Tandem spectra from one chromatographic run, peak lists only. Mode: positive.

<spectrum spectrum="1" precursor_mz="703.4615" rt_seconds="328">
<moz>163.1464 213.1631 227.1793 261.1798 285.1833 319.2380 337.2492 339.2583 355.2655 356.2632 357.1469 357.2763 358.2815 371.1609 373.2743 374.2811 375.2773 599.6524</moz>
<h>10 17 9 9 12 13 21 9 63 14 11 58 18 11 100 18 8 8</h>
</spectrum>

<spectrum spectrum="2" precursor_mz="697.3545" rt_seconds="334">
<moz>133.0856 177.1117 227.2014 229.1559 273.0872 357.1473 367.2097 371.1612 372.1585 384.2272 389.1492 495.2726 532.8115 552.5325 590.9493 690.7166 694.3992 695.4034</moz>
<h>13 7 7 7 7 30 9 100 23 9 11 10 7 8 8 14 11 9</h>
</spectrum>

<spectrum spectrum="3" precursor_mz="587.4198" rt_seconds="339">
<moz>89.0596 133.0857 199.1694 200.1728 569.3895 570.3983 584.2766 587.4210</moz>
<h>4 4 100 12 17 7 2 14</h>
</spectrum>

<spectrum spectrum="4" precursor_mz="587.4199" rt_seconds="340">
<moz>89.0598 133.0863 177.1108 199.1692 200.1721 201.1751 569.3889 570.3917 584.2748 587.4180</moz>
<h>4 6 2 100 11 3 22 6 3 19</h>
</spectrum>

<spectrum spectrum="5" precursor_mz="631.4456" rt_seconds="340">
<moz>89.0602 133.0855 199.1694 200.1736 613.4164 614.4155 631.4465</moz>
<h>5 4 100 12 14 4 15</h>
</spectrum>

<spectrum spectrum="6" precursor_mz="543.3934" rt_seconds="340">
<moz>89.0597 133.0867 177.1134 199.1694 200.1719 525.3625 526.3658 543.3931</moz>
<h>3 2 2 100 10 17 5 7</h>
</spectrum>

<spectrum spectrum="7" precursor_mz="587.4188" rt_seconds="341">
<moz>89.0597 133.0851 199.1694 200.1730 201.1752 569.3877 570.3927 584.2777 587.4197</moz>
<h>7 5 100 18 2 13 6 2 15</h>
</spectrum>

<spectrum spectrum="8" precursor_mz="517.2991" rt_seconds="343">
<moz>89.0605 95.0877 105.0725 171.1328 184.0721 221.1956 242.2124 306.1516 320.1388 348.7027 352.9654 363.1619 441.2796 459.2952 466.3210 468.2926 515.3546 517.2967</moz>
<h>3 2 2 2 5 2 2 2 2 2 2 5 2 5 3 3 2 100</h>
</spectrum>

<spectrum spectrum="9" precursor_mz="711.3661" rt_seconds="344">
<moz>117.0915 124.0820 197.1231 243.1960 265.1473 272.2057 287.1865 309.2860 371.1586 385.1760 386.1752 412.1919 521.3355 543.1744 547.0290 697.4324 709.4313 711.3688</moz>
<h>24 14 11 13 19 11 14 14 100 63 22 13 11 12 16 13 21 15</h>
</spectrum>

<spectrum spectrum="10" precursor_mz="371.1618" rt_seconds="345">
<moz>95.0812 109.0260 135.1197 142.9979 151.1474 159.1047 202.0786 204.0912 221.2229 249.1784 299.9732 331.2176 346.2166 347.1823 347.2077 356.3527 369.2270 371.1639</moz>
<h>6 4 4 3 4 4 4 5 8 4 4 4 6 4 8 3 5 100</h>
</spectrum>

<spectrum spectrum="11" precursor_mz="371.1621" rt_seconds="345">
<moz>80.0547 86.1074 97.1022 257.1151 279.2302 298.0037 309.1929 328.2107 345.1795 345.2112 351.2537 363.0532 369.0605 369.3040 369.3936 371.1651</moz>
<h>10 6 7 7 6 7 7 19 7 11 8 13 6 11 10 100</h>
</spectrum>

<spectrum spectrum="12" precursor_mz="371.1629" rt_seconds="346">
<moz>91.0541 124.0849 125.9654 134.9893 160.0125 254.1383 261.2115 277.1691 279.2281 296.1763 309.1952 309.9483 345.1881 345.2122 347.2269 368.4277 369.2549 371.1615</moz>
<h>4 4 5 6 5 6 6 6 5 6 5 6 4 4 11 5 5 100</h>
</spectrum>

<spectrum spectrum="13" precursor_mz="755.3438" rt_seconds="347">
<moz>180.1456 253.1895 395.2206 406.2962 461.2473 495.1491 499.1923 513.2814 553.3361 575.2925 637.0141 692.4434 693.3334 694.3519 695.3313 753.3076 753.3690 755.3505</moz>
<h>16 13 19 13 18 13 12 20 13 16 14 16 14 22 55 15 78 100</h>
</spectrum>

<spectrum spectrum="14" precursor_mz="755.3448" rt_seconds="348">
<moz>133.0825 171.1155 221.1324 313.2156 453.2632 515.2739 573.3063 574.3638 575.2964 633.3165 635.3151 654.3707 691.3521 694.3513 695.3215 751.3789 753.3655 755.3506</moz>
<h>28 21 19 14 17 22 20 17 16 18 15 15 15 15 23 16 68 100</h>
</spectrum>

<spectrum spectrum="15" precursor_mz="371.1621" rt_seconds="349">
<moz>98.9803 163.1122 166.0972 170.9669 177.1254 185.0260 187.1503 189.1234 235.1672 243.9301 265.2518 311.2505 346.2073 347.2127 348.2060 355.0425 357.2895 371.1601</moz>
<h>13 5 13 5 6 7 5 8 13 6 7 9 6 7 8 9 6 100</h>
</spectrum>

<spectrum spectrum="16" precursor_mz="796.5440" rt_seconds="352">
<moz>133.0828 150.0831 153.1423 157.0899 163.1468 167.1098 194.9973 215.1287 244.1283 313.2776 409.1643 433.1257 557.2958 679.2168 686.2581 793.4901 795.0026 796.5493</moz>
<h>5 6 5 6 5 5 6 7 5 7 5 5 5 5 5 6 6 100</h>
</spectrum>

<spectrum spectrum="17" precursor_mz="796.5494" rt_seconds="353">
<moz>124.0794 251.1679 299.1433 359.7038 371.1634 375.2463 385.1864 407.2545 454.2953 472.3036 494.1337 633.6293 749.4660 775.5820 793.5034 793.5784 794.3788 796.5449</moz>
<h>7 7 7 7 9 8 7 10 10 7 8 7 10 7 7 14 10 100</h>
</spectrum>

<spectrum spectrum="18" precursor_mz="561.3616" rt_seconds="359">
<moz>89.0598 95.0854 97.1032 203.1528 235.7975 249.1220 297.2095 316.8513 345.7476 376.1837 383.2097 388.2695 391.2580 468.7274 469.0990 505.6851 558.3732 561.3638</moz>
<h>11 9 9 12 12 11 10 12 9 11 10 9 10 10 10 11 11 100</h>
</spectrum>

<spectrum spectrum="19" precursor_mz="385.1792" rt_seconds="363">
<moz>91.0631 95.0903 106.0736 109.1050 119.0882 132.9539 133.0589 135.1174 147.1033 153.9971 161.1325 169.1015 230.2040 239.7897 251.1003 367.2808 383.2737 385.1817</moz>
<h>8 5 5 9 5 5 4 6 6 7 11 4 4 6 4 6 6 100</h>
</spectrum>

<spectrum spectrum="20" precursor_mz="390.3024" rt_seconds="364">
<moz>121.1028 131.0869 148.1134 149.1378 150.1259 159.1168 161.1385 162.1384 177.1229 186.1290 275.1967 300.0474 333.2047 336.2773 337.2167 354.2875 357.2741 390.3036</moz>
<h>10 5 6 9 6 7 7 7 7 8 7 6 12 5 5 7 7 100</h>
</spectrum>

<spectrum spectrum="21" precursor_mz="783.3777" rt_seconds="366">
<moz>95.0816 124.0797 133.0865 166.0893 352.2398 543.3094 559.3452 601.3417 638.0341 663.3442 721.3376 721.3834 722.3793 723.3494 779.3703 779.5189 781.3989 783.3798</moz>
<h>11 12 14 10 12 11 11 11 10 22 11 41 12 27 11 22 67 100</h>
</spectrum>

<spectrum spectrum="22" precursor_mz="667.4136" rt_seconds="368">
<moz>80.0547 87.0452 89.0586 117.0897 133.0847 144.0794 147.0806 177.1130 221.1402 247.2044 291.2409 419.2329 539.2850 660.0633 661.4022 665.4144 665.7673 667.4181</moz>
<h>32 51 100 44 86 41 41 46 34 33 33 36 35 33 42 36 46 64</h>
</spectrum>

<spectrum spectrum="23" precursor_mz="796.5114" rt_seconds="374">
<moz>89.0604 133.0869 177.1130 227.1997 228.2039 229.2065 595.3292 792.5597 793.4769 793.5624 793.9775 794.4775 794.9816 796.5121</moz>
<h>3 2 2 4 4 2 2 2 14 2 11 6 2 100</h>
</spectrum>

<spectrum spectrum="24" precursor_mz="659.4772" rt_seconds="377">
<moz>89.0595 133.0863 177.1112 227.2007 228.2038 641.4454 642.4514 659.4772</moz>
<h>5 6 3 100 15 11 4 19</h>
</spectrum>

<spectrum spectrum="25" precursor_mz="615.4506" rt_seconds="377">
<moz>89.0595 133.0856 177.1128 227.2006 228.2034 597.4215 598.4244 615.4507</moz>
<h>5 6 3 100 15 21 7 22</h>
</spectrum>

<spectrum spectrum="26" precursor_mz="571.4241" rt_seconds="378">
<moz>89.0599 133.0857 177.1118 227.2009 228.2042 553.3948 554.3978 571.4243</moz>
<h>4 4 2 100 14 15 4 10</h>
</spectrum>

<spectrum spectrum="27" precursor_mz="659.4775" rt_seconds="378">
<moz>89.0597 133.0856 177.1114 227.2008 228.2034 641.4478 642.4516 659.4785</moz>
<h>6 6 3 100 15 7 3 14</h>
</spectrum>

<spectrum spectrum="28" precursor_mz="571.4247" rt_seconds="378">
<moz>89.0599 133.0858 177.1122 227.2007 228.2042 553.3953 554.4001 571.4230</moz>
<h>3 3 2 100 15 16 4 10</h>
</spectrum>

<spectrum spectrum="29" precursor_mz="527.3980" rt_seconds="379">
<moz>89.0597 133.0858 227.2006 228.2036 229.2048 509.3677 510.3726 527.3975</moz>
<h>3 3 100 15 2 18 6 6</h>
</spectrum>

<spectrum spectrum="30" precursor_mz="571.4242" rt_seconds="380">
<moz>89.0600 133.0858 177.1113 227.2007 228.2039 553.3947 554.3970 571.4249</moz>
<h>3 4 2 100 14 17 6 12</h>
</spectrum>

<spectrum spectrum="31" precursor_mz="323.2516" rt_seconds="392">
<moz>98.1020 112.1188 127.1434 143.1335 159.1194 171.1391 177.1662 181.1624 185.1539 191.1795 199.1677 241.2225 247.2333 265.2603 283.2578 284.2706 321.2187 323.2549</moz>
<h>7 7 9 6 5 5 5 8 6 13 10 13 5 12 47 21 12 100</h>
</spectrum>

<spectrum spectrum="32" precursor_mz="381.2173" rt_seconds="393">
<moz>80.9475 81.0748 95.0834 96.0887 117.0509 138.0573 165.0822 179.1836 198.1962 219.1099 259.2052 281.2521 319.2367 321.2057 322.2059 324.2580 345.2293 379.2389</moz>
<h>71 70 98 48 46 45 52 100 68 46 45 59 64 71 84 59 59 57</h>
</spectrum>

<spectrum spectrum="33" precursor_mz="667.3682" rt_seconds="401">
<moz>89.0600 133.0820 227.2002 321.2444 325.2761 367.2646 383.2956 427.2844 487.3110 547.3171 548.3192 549.3278 607.3397 608.3529 651.4641 664.4658 665.3873 667.3660</moz>
<h>8 8 40 10 14 10 8 7 11 17 6 9 14 17 7 7 28 100</h>
</spectrum>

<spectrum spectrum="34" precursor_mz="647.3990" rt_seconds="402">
<moz>83.0829 133.0818 145.1032 221.1349 291.2266 321.2388 325.2740 371.1925 405.2919 509.2984 509.4521 585.3561 643.8911 644.4048 645.3758 645.4202 645.8777 647.3962</moz>
<h>5 5 5 5 6 5 6 5 5 5 5 4 4 5 5 13 4 100</h>
</spectrum>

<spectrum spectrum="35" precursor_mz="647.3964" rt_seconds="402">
<moz>89.0592 133.0857 168.1116 227.1964 229.2061 255.2332 285.2526 291.2358 345.2763 509.2596 585.3516 617.7274 633.4609 644.3826 644.4427 645.3622 645.4257 647.3988</moz>
<h>3 4 2 3 3 2 2 3 3 2 4 3 3 3 6 4 10 100</h>
</spectrum>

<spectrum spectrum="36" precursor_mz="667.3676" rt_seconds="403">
<moz>89.0606 227.1978 285.2657 307.2576 321.2394 325.2787 367.2639 427.2823 487.3139 547.3182 605.3611 605.3796 607.3494 608.3412 664.3282 664.4494 665.3920 667.3636</moz>
<h>7 20 7 7 7 16 7 7 15 21 8 9 26 13 8 11 45 100</h>
</spectrum>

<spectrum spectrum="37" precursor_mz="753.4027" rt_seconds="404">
<moz>133.0838 177.1115 185.1328 227.1994 278.1762 321.2401 513.3285 514.3198 633.3632 693.3736 694.3900 740.4938 749.4644 750.4420 750.4836 751.4291 751.4802 753.4052</moz>
<h>9 9 11 8 7 16 22 9 12 17 9 8 39 15 18 34 36 100</h>
</spectrum>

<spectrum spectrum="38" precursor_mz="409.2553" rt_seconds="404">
<moz>89.0583 123.0439 131.0877 138.0974 173.1298 179.9892 205.1879 227.2028 269.1782 291.1935 295.1425 304.2405 349.2075 349.2379 350.2352 352.2811 407.2725 409.2599</moz>
<h>9 7 7 6 9 7 10 9 10 6 6 7 10 23 8 10 6 100</h>
</spectrum>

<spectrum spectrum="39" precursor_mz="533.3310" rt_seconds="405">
<moz>89.0592 133.0851 176.1012 227.2026 255.2338 256.2355 265.1622 315.2194 471.2961 501.8385 522.8401 530.3040 530.3593 530.6335 530.8599 531.2972 531.3844 533.3322</moz>
<h>6 7 6 15 78 15 9 6 7 6 7 10 6 8 9 8 100 75</h>
</spectrum>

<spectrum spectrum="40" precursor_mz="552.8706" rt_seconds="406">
<moz>123.0971 133.0869 166.0930 177.1095 219.1228 227.2017 228.2044 255.2310 256.2359 269.1442 371.2269 431.2535 491.3063 493.3184 510.3781 544.3469 550.3254 551.3140</moz>
<h>4 8 5 8 4 100 15 35 5 4 5 5 4 4 4 6 9 10</h>
</spectrum>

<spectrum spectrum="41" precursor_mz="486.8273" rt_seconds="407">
<moz>89.0596 111.1200 133.0855 155.0953 162.8079 177.1198 211.2026 221.1317 233.2150 254.1451 255.2312 256.2362 274.9865 478.3128 479.3247 484.3969 485.2675 486.8257</moz>
<h>11 3 10 4 5 6 4 3 5 3 100 9 3 5 3 3 24 5</h>
</spectrum>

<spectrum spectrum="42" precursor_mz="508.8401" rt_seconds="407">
<moz>87.0452 89.0599 95.0886 97.1026 133.0830 149.1311 177.1108 188.0994 227.1998 228.1992 255.2321 256.2327 315.2254 356.7637 501.3332 506.3243 507.2960 508.8369</moz>
<h>6 12 7 5 13 6 8 8 75 5 100 16 6 5 8 9 19 5</h>
</spectrum>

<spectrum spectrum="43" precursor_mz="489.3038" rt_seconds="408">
<moz>89.0607 90.9770 133.0860 209.8471 211.1587 227.1999 233.2324 255.2314 256.2353 257.2376 315.7128 331.1672 413.2827 475.2891 480.8389 486.8259 487.3609 489.3039</moz>
<h>9 2 4 2 2 7 3 54 15 4 2 2 3 4 3 6 37 100</h>
</spectrum>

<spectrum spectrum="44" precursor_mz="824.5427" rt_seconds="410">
<moz>133.0864 255.2301 256.2369 257.2365 595.3313 820.5882 824.5427</moz>
<h>2 4 4 2 3 2 100</h>
</spectrum>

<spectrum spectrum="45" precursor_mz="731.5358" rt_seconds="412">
<moz>89.0602 133.0867 177.1131 255.2317 256.2345 257.2381 507.2805 713.5062 714.5114 731.5358</moz>
<h>4 7 2 100 17 2 2 12 4 35</h>
</spectrum>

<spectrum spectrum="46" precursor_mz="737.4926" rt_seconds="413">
<moz>735.4869 737.4907</moz>
<h>100 10</h>
</spectrum>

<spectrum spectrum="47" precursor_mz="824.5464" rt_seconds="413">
<moz>133.0844 255.2337 256.2335 257.2424 595.3247 820.5873 821.5855 824.5433</moz>
<h>2 4 5 2 4 2 2 100</h>
</spectrum>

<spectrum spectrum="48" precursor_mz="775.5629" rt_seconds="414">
<moz>89.0597 133.0855 177.1120 255.2319 256.2346 757.5317 775.5624</moz>
<h>8 10 5 100 16 4 21</h>
</spectrum>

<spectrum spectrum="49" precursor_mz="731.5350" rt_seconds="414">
<moz>89.0596 133.0853 177.1130 255.2321 256.2350 713.5076 714.5068 731.5353</moz>
<h>5 7 2 100 14 6 3 19</h>
</spectrum>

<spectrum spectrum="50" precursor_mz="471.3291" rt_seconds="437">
<moz>80.9493 133.0734 189.1257 212.9479 228.1971 232.0624 263.1525 271.0479 289.0564 351.2775 364.0612 365.2928 371.0899 463.2445 468.5391 469.3087 471.3248</moz>
<h>6 5 3 5 5 5 5 3 4 6 4 5 4 5 4 11 100</h>
</spectrum>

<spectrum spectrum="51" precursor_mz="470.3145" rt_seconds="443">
<moz>89.0608 95.0828 108.0898 131.0690 133.0858 155.0709 166.0903 177.1055 210.1092 239.1454 239.2370 265.1621 283.2613 284.2672 467.2985 468.3742 468.4024 470.3153</moz>
<h>14 13 5 5 13 4 8 4 5 5 6 6 100 12 4 7 4 7</h>
</spectrum>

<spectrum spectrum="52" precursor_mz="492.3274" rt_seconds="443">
<moz>95.0540 111.0815 133.0839 134.0853 144.0744 162.8746 166.0874 177.1088 188.0986 283.1738 283.2613 284.2622 285.2583 419.2256 435.3778 489.3111 490.3465 490.3867</moz>
<h>14 14 14 14 10 10 17 11 10 19 100 42 9 10 11 17 21 12</h>
</spectrum>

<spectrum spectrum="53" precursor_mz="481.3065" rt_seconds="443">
<moz>83.0871 89.0614 95.0849 124.0813 131.0681 133.0842 151.1468 177.1134 210.1172 213.1827 221.1388 239.2393 265.1590 283.2624 284.2668 478.8349 479.3360 481.3084</moz>
<h>2 3 2 1 1 7 1 4 2 1 3 1 2 32 5 1 8 100</h>
</spectrum>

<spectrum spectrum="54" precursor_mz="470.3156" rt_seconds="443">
<moz>89.0614 110.1043 111.1181 115.0552 126.0195 133.0853 175.1466 177.1162 197.0671 239.2375 283.2617 284.2680 351.1743 449.4915 467.3041 467.5361 468.3634 470.3118</moz>
<h>24 6 7 8 12 20 6 10 7 8 100 26 7 8 16 7 9 18</h>
</spectrum>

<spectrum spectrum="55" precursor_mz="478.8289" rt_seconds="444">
<moz>89.0591 109.1065 122.0593 133.0827 137.1339 155.0950 169.0931 199.0988 239.2390 243.0333 255.2293 266.2857 269.2070 283.2615 284.2655 329.2328 351.1742 351.2448</moz>
<h>11 3 3 5 4 3 5 5 4 4 4 5 4 100 13 5 4 4</h>
</spectrum>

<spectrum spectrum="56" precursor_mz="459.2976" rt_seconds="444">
<moz>89.0599 90.0622 108.0887 133.0877 163.0599 165.1585 172.8319 177.1123 178.1166 221.1197 221.1430 239.2334 263.1478 265.1707 283.2629 284.2720 457.3445 459.2922</moz>
<h>23 5 5 12 5 6 4 11 4 4 7 4 5 4 90 15 27 100</h>
</spectrum>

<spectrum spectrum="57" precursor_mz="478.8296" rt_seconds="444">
<moz>85.1007 89.0588 91.0560 98.9852 109.0995 124.1213 133.0875 225.0443 239.2394 283.2615 284.2670 371.1988 380.7972 389.2677 435.3513 443.3553 472.3221 474.1026</moz>
<h>4 12 5 14 3 4 23 4 3 100 9 6 4 3 7 3 6 4</h>
</spectrum>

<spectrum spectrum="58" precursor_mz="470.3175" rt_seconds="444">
<moz>117.0857 123.1149 133.0839 152.1409 165.0949 210.1157 240.2352 277.8107 283.2628 284.2613 284.8180 285.0977 307.7207 351.2124 422.3533 467.5269 468.2643 470.3149</moz>
<h>7 9 10 8 8 11 12 21 100 17 9 7 10 9 10 9 14 17</h>
</spectrum>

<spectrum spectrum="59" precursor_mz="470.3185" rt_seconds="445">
<moz>95.0907 106.0508 109.1044 133.0855 153.1315 166.0951 175.1255 177.1102 188.0647 239.2360 242.2862 283.2606 284.2688 331.2496 421.2401 437.1811 460.9025 468.3047</moz>
<h>22 19 17 57 16 20 17 39 20 23 18 100 64 21 20 20 17 36</h>
</spectrum>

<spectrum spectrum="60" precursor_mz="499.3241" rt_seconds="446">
<moz>85.0846 87.0530 135.1149 163.1510 210.1112 221.8654 261.1291 261.1697 269.2515 283.2216 283.2640 284.2654 309.2742 337.8443 451.9776 496.4757 497.3527 499.3228</moz>
<h>3 3 2 3 2 2 2 2 2 3 27 7 4 2 2 2 5 100</h>
</spectrum>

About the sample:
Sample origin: Homo sapiens
MS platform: maXis impact HD
Study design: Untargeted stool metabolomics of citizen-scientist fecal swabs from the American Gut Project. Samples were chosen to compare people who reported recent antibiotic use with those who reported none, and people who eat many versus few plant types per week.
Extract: 90% ethanol-water
Method: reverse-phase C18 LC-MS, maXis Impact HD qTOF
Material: stool (fecal swab)
Title: American Gut Phase 1 - Metabolomics
